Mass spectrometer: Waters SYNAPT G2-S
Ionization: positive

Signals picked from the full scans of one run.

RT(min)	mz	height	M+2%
17.11	213.162	3.2e2	-
17.11	211.149	3.1e2	-
17.11	128.062	2.5e2	-
17.14	145.102	3.0e2	-
17.14	515.317	2.9e2	-
17.14	245.066	2.7e2	-
17.14	347.080	2.4e2	-
17.15	450.820	4.9e2	-
17.15	589.382	4.7e2	-
17.15	474.320	4.1e2	-
17.15	410.289	3.5e2	-
17.15	574.351	3.4e2	-
17.15	221.032	3.4e2	-
17.15	169.102	3.1e2	-
17.15	551.888	2.7e2	-
17.15	338.228	3.4e2	-
17.15	466.781	2.5e2	-
17.17	465.270	3.8e2	-
17.17	254.164	3.0e2	-
17.18	410.291	4.9e2	-
17.18	466.818	3.0e2	-
17.18	266.225	2.9e2	-
17.18	377.088	2.8e2	-
17.18	520.268	2.8e2	-
17.18	747.505	2.6e2	-
17.18	406.769	2.6e2	-
17.18	425.075	2.6e2	-
17.18	59.061	2.5e2	-
17.18	744.507	2.4e2	-
17.18	508.321	2.4e2	-
17.18	452.319	4.0e2	-
17.18	428.785	2.7e2	-
17.18	452.419	2.5e2	-
17.19	519.318	3.4e2	-
17.19	663.446	2.9e2	-
17.19	296.193	2.7e2	-
17.19	460.315	2.4e2	-
17.19	501.287	2.4e2	-
17.19	451.347	3.4e2	-
17.19	147.011	3.0e2	-
17.19	225.676	2.4e2	-
17.19	519.324	4.9e2	-
17.19	379.272	3.5e2	-
17.19	501.280	3.4e2	-
17.19	249.160	2.9e2	-
17.19	550.315	2.8e2	-
17.20	481.319	3.7e2	-
17.20	333.228	3.2e2	-
17.20	374.939	3.2e2	-
17.20	544.377	3.0e2	-
17.20	507.322	4.9e2	-
17.20	285.335	3.5e2	-
17.20	266.221	3.1e2	-
17.20	551.386	2.9e2	-
17.20	368.259	2.5e2	-
17.20	407.217	3.4e2	-
17.21	170.129	2.9e2	-
17.21	531.321	2.4e2	-
17.21	407.221	4.1e2	-
17.21	544.303	3.9e2	-
17.21	545.338	3.2e2	-
17.21	332.336	2.6e2	-
17.21	679.324	2.5e2	-
17.21	634.392	2.5e2	-
17.22	679.333	3.1e2	-
17.22	352.197	2.9e2	-
17.23	214.956	2.5e2	-
17.23	474.320	3.0e2	-
17.23	433.262	2.8e2	-
17.23	429.285	3.3e2	-
17.23	374.943	2.4e2	-
17.24	458.817	3.1e2	-
17.24	443.297	2.8e2	-
17.24	464.249	2.8e2	-
17.24	124.026	3.1e2	-
17.24	180.979	2.5e2	-
17.25	564.349	3.9e2	-
17.25	260.166	2.6e2	-
17.25	516.294	3.1e2	-
17.25	452.316	2.8e2	-
17.26	451.325	2.8e2	-
17.26	466.818	2.5e2	-
17.26	124.024	4.0e2	-
17.27	414.953	3.6e2	-
17.27	374.760	3.3e2	-
17.27	485.280	2.7e2	-
17.28	479.262	3.1e2	-
17.28	489.416	2.7e2	-
17.28	263.211	2.9e2	-
17.28	456.942	2.8e2	-
17.28	143.019	2.7e2	-
17.29	481.322	3.1e2	-
17.29	433.257	4.1e2	-
17.29	268.302	3.1e2	-
17.29	452.418	2.6e2	-
17.30	478.261	3.8e2	-
17.30	564.331	3.8e2	-
17.30	551.387	2.5e2	-
17.30	490.414	2.8e2	-
17.30	309.328	3.1e2	-
17.30	425.075	2.5e2	-
17.31	564.351	3.8e2	-
17.31	451.347	3.5e2	-
17.34	262.983	2.9e2	-
17.34	452.820	2.9e2	-
17.34	281.051	2.8e2	-
17.35	519.319	3.1e2	-
17.36	443.299	3.1e2	-
17.36	420.971	2.9e2	-
17.36	305.035	2.4e2	-
17.36	268.300	3.2e2	-
17.36	466.784	2.8e2	-
17.37	474.327	3.4e2	-
17.37	317.251	3.3e2	-
17.37	332.728	3.0e2	-
17.37	418.237	2.8e2	-
17.37	451.350	2.7e2	-
17.37	207.034	2.5e2	-
17.37	396.261	4.2e2	-
17.37	338.226	2.9e2	-
17.37	209.012	2.4e2	-
17.37	382.285	2.5e2	-
17.38	564.347	3.8e2	-
17.38	296.194	3.9e2	-
17.39	111.092	3.9e2	-
17.39	551.324	2.9e2	-
17.39	562.313	2.4e2	-
17.40	452.319	2.8e2	-
17.40	559.389	2.8e2	-
17.40	214.954	3.9e2	-
17.40	388.756	3.5e2	-
17.40	254.167	3.0e2	-
17.40	564.331	2.4e2	-
17.40	285.335	4.2e2	-
17.40	466.318	3.8e2	-
17.41	157.975	3.5e2	-
17.41	550.318	4.2e2	-
17.41	473.331	3.7e2	-
17.42	490.416	3.4e2	-
17.42	274.939	2.5e2	-
17.42	467.120	2.8e2	-
17.43	317.198	3.8e2	-
17.43	500.278	3.7e2	-
17.43	262.979	2.7e2	-
17.43	588.386	3.8e2	-
17.43	491.328	2.6e2	-
17.43	332.727	3.6e2	-
17.44	373.260	4.1e2	-
17.44	429.279	3.6e2	-
17.44	335.346	3.0e2	-
17.44	507.324	2.4e2	-
17.45	407.260	2.6e2	-
17.45	478.265	4.6e2	-
17.45	214.953	3.1e2	-
17.45	550.319	2.9e2	-
17.45	425.076	2.6e2	-
17.46	481.322	3.0e2	-
17.46	474.316	2.7e2	-
17.46	551.385	3.4e2	-
17.46	147.011	2.6e2	-
17.46	544.310	2.9e2	-
17.47	240.990	2.5e2	-
17.47	473.829	3.8e2	-
17.47	393.324	3.3e2	-
17.47	450.814	2.7e2	-
17.47	428.783	2.4e2	-
17.47	214.955	3.6e2	-
17.47	317.200	3.5e2	-
17.47	374.755	3.5e2	-
17.49	257.968	3.9e2	-
17.49	544.301	2.4e2	-
17.49	294.693	3.0e2	-
17.49	353.350	2.6e2	-
17.49	564.342	4.9e2	-
17.49	262.982	2.6e2	-
17.50	277.040	4.4e2	-
17.50	420.967	2.5e2	-
17.50	381.802	3.0e2	-
17.50	519.320	2.5e2	-
17.51	481.823	2.5e2	-
17.51	500.284	3.2e2	-
17.51	223.065	2.9e2	-
17.52	551.391	3.5e2	-
17.52	425.076	3.4e2	-
17.52	369.285	2.8e2	-
17.52	550.314	4.4e2	-
17.52	452.319	3.8e2	-
17.53	240.987	4.9e2	-
17.53	551.319	2.6e2	-
17.53	456.942	3.1e2	-
17.53	366.239	2.7e2	-
17.53	352.199	2.6e2	-
17.53	268.303	3.0e2	-
17.53	550.342	2.5e2	-
17.54	420.972	3.3e2	-
17.54	479.265	2.5e2	-
17.54	260.163	2.7e2	-
17.54	319.085	3.6e2	-
17.57	373.251	3.5e2	-
17.58	388.258	4.2e2	-
17.58	452.418	3.3e2	-
17.58	374.271	2.6e2	-
17.58	434.243	4.7e2	-
17.58	399.163	3.3e2	-
17.58	82.998	2.6e2	-
17.59	550.316	3.0e2	-
17.59	559.882	2.6e2	-
17.59	551.330	2.4e2	-
17.59	467.120	2.7e2	-
17.61	507.322	3.1e2	-
17.61	507.345	2.8e2	-
17.63	392.289	3.2e2	-
17.63	260.958	2.4e2	-
17.63	338.257	4.0e2	-
17.63	294.694	3.2e2	-
17.63	428.782	3.2e2	-
17.63	481.820	3.0e2	-
17.63	368.258	4.3e2	-
17.63	59.061	4.3e2	-
17.63	473.819	3.6e2	-
17.63	466.820	3.6e2	-
17.63	159.117	3.4e2	-
17.63	396.259	2.9e2	-
17.63	485.330	2.7e2	-
17.64	481.326	3.8e2	-
17.64	209.132	3.4e2	-
17.64	128.063	2.5e2	-
17.64	407.225	2.4e2	-
17.65	499.294	3.8e2	-
17.65	448.245	3.2e2	-
17.65	145.101	2.8e2	-
17.65	247.171	2.6e2	-
17.65	185.133	2.5e2	-
17.66	855.530	4.5e2	-
17.66	388.757	3.9e2	-
17.66	260.164	2.7e2	-
17.66	239.180	2.7e2	-
17.66	211.149	2.4e2	-
17.66	199.148	3.6e2	-
17.66	245.155	3.4e2	-
17.66	227.179	2.9e2	-
17.66	409.295	2.9e2	-
17.66	663.446	2.6e2	-
17.67	418.238	2.7e2	-
17.67	209.011	2.7e2	-
17.67	491.117	2.4e2	-
17.67	213.164	3.6e2	-
17.67	410.790	3.4e2	-
17.67	388.751	3.3e2	-
17.67	500.279	3.3e2	-
17.67	254.164	3.1e2	-
17.67	544.306	2.7e2	-
17.68	551.386	3.9e2	-
17.68	452.821	2.5e2	-
17.68	415.271	2.7e2	-
17.68	481.322	3.6e2	-
17.68	559.385	3.1e2	-
17.68	406.771	3.0e2	-
17.68	491.121	3.0e2	-
17.68	425.076	2.8e2	-
17.68	423.299	2.5e2	-
17.69	373.759	3.1e2	-
17.69	507.321	4.3e2	-
17.69	466.782	2.9e2	-
17.69	99.979	2.8e2	-
17.69	281.051	2.4e2	-
17.69	415.264	3.1e2	-
17.69	564.329	2.4e2	-
17.70	519.321	4.2e2	-
17.70	474.314	3.6e2	-
17.70	374.935	3.5e2	-
17.70	645.534	2.7e2	-
17.71	407.220	4.1e2	-
17.71	429.282	2.4e2	-
17.71	279.092	3.3e2	-
17.71	565.342	2.5e2	-
17.71	373.253	3.7e2	-
17.72	309.253	4.8e2	-
17.72	420.969	2.8e2	-
17.72	459.302	2.6e2	-
17.72	374.761	2.6e2	-
17.72	388.754	4.4e2	-
17.72	588.378	3.8e2	-
17.72	242.285	3.0e2	-
17.72	489.328	2.4e2	-
17.73	124.025	4.6e2	-
17.73	332.729	4.6e2	-
17.73	466.817	4.2e2	-
17.73	544.307	3.6e2	-
17.73	260.959	3.0e2	-
17.73	262.981	2.6e2	-
17.73	257.968	4.6e2	-
17.73	550.340	3.7e2	-
17.73	338.227	2.8e2	-
17.73	496.956	2.4e2	-
17.73	435.238	3.8e2	-
17.73	451.350	2.7e2	-
17.73	430.290	2.4e2	-
17.74	410.294	3.4e2	-
17.74	551.888	3.1e2	-
17.74	431.281	3.1e2	-
17.75	111.092	4.6e2	-
17.75	429.271	2.7e2	-
17.76	564.351	3.9e2	-
17.76	765.361	2.7e2	-
17.76	358.962	3.8e2	-
17.76	481.824	2.9e2	-
17.76	489.335	2.5e2	-
17.76	374.944	3.3e2	-
17.77	425.073	4.1e2	-
17.77	373.255	3.8e2	-
17.77	451.325	3.0e2	-
17.77	209.011	2.4e2	-
17.77	434.244	4.5e2	-
17.78	550.315	3.9e2	-
17.78	451.320	4.2e2	-
17.78	163.077	2.9e2	-
17.81	258.279	2.5e2	-
17.81	466.315	4.8e2	-
17.81	456.941	2.5e2	-
17.81	373.759	2.4e2	-
17.81	410.792	4.0e2	-
17.81	444.351	3.2e2	-
17.83	490.418	3.3e2	-
17.83	333.332	3.0e2	-
17.83	336.346	2.6e2	-
17.84	420.973	2.8e2	-
17.84	551.334	2.6e2	-
17.84	550.338	4.2e2	-
17.84	260.957	3.4e2	-
17.85	333.336	3.3e2	-
17.85	262.981	2.9e2	-
17.85	406.769	2.6e2	-
17.85	487.323	3.0e2	-
17.85	551.385	3.5e2	-
17.85	428.781	2.7e2	-
17.86	102.969	3.3e2	-
17.86	294.694	3.2e2	-
17.86	382.290	3.6e2	-
17.86	377.086	3.3e2	-
17.87	451.322	4.4e2	-
17.87	388.753	4.3e2	-
17.87	466.816	3.3e2	-
17.87	260.165	2.5e2	-
17.87	309.330	2.7e2	-
17.87	481.321	2.7e2	-
17.87	519.323	3.0e2	-
17.87	296.196	2.4e2	-
17.88	358.963	3.6e2	-
17.89	450.815	4.3e2	-
17.89	377.087	3.9e2	-
17.89	426.076	2.6e2	-
17.89	382.294	2.5e2	-
17.89	551.389	3.1e2	-
17.89	500.279	3.0e2	-
17.89	296.193	2.6e2	-
17.90	388.755	3.6e2	-
17.90	559.385	2.9e2	-
17.90	649.259	3.4e2	-
17.90	645.536	2.6e2	-
17.91	303.740	3.0e2	-
17.91	157.976	2.7e2	-
17.91	550.312	3.3e2	-
17.92	335.345	4.2e2	-
17.92	474.324	3.4e2	-
17.92	564.331	2.8e2	-
17.92	490.414	3.1e2	-
17.92	425.073	2.9e2	-
17.93	170.129	3.4e2	-
17.93	544.305	2.9e2	-
17.93	551.324	2.6e2	-
17.93	129.103	2.4e2	-
17.93	499.292	3.6e2	-
17.93	382.289	3.5e2	-
17.93	545.339	2.6e2	-
17.93	262.983	2.5e2	-
17.94	451.347	3.8e2	-
17.94	332.728	3.5e2	-
17.95	381.802	3.4e2	-
17.95	491.328	3.2e2	-
17.95	260.961	2.7e2	-
17.95	407.224	3.1e2	-
17.95	519.320	3.0e2	-
17.95	544.381	2.5e2	-
17.96	358.963	3.0e2	-
17.96	458.813	2.5e2	-
17.96	562.318	2.4e2	-
17.97	467.124	3.4e2	-
17.97	326.244	3.3e2	-
17.98	451.342	3.1e2	-
17.98	484.834	2.7e2	-
17.98	551.889	2.6e2	-
17.99	207.033	2.7e2	-
18.00	410.791	3.7e2	-
18.00	429.284	2.7e2	-
18.01	598.416	2.6e2	-
18.01	646.256	3.8e2	-
18.01	663.447	2.8e2	-
18.01	570.268	2.6e2	-
18.01	145.102	2.4e2	-
